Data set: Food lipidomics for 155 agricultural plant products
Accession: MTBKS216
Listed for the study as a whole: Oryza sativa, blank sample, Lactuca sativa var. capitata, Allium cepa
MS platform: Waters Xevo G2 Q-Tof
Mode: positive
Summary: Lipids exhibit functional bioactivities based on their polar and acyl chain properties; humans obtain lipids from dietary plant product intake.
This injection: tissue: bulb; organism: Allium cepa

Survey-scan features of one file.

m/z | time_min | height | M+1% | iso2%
118.087 | 10.66 | 4.0e2 | - | -
1125.051 | 10.67 | 6.1e2 | - | -
1218.933 | 10.67 | 4.6e2 | - | -
1000.921 | 10.67 | 3.0e2 | - | -
118.084 | 10.67 | 3.0e2 | - | -
1216.906 | 10.67 | 5.8e2 | - | -
167.038 | 10.68 | 5.7e2 | - | -
241.204 | 10.68 | 4.7e2 | - | -
710.483 | 10.68 | 6.4e2 | - | -
427.377 | 10.68 | 3.1e2 | - | -
392.289 | 10.69 | 4.6e2 | - | -
573.475 | 10.69 | 2.9e2 | - | -
207.162 | 10.69 | 6.3e2 | - | -
129.102 | 10.69 | 6.1e2 | - | -
251.119 | 10.69 | 3.9e2 | - | -
1219.972 | 10.69 | 2.8e2 | - | -
1219.926 | 10.70 | 7.9e2 | - | -
167.033 | 10.70 | 4.0e2 | - | -
199.166 | 10.70 | 3.2e2 | - | -
198.153 | 10.70 | 3.0e2 | - | -
279.095 | 10.70 | 3.4e2 | - | -
1216.960 | 10.71 | 5.8e2 | - | -
714.505 | 10.71 | 3.7e2 | - | -
1218.922 | 10.72 | 3.7e2 | - | -
710.476 | 10.73 | 5.7e2 | - | -
1216.939 | 10.73 | 5.5e2 | - | -
689.479 | 10.73 | 3.3e2 | - | -
693.456 | 10.73 | 4.1e2 | 57 | -
171.131 | 10.74 | 3.5e2 | - | -
199.166 | 10.74 | 3.3e2 | - | -
573.483 | 10.74 | 3.4e2 | - | -
190.955 | 10.75 | 6.3e2 | - | -
690.504 | 10.76 | 5.5e2 | - | -
962.904 | 10.76 | 3.8e2 | - | -
1217.925 | 10.76 | 5.3e2 | - | -
1107.066 | 10.76 | 4.9e2 | - | -
712.479 | 10.76 | 4.1e2 | - | -
199.166 | 10.77 | 4.8e2 | - | -
988.924 | 10.77 | 4.8e2 | - | -
872.602 | 10.77 | 3.4e2 | - | -
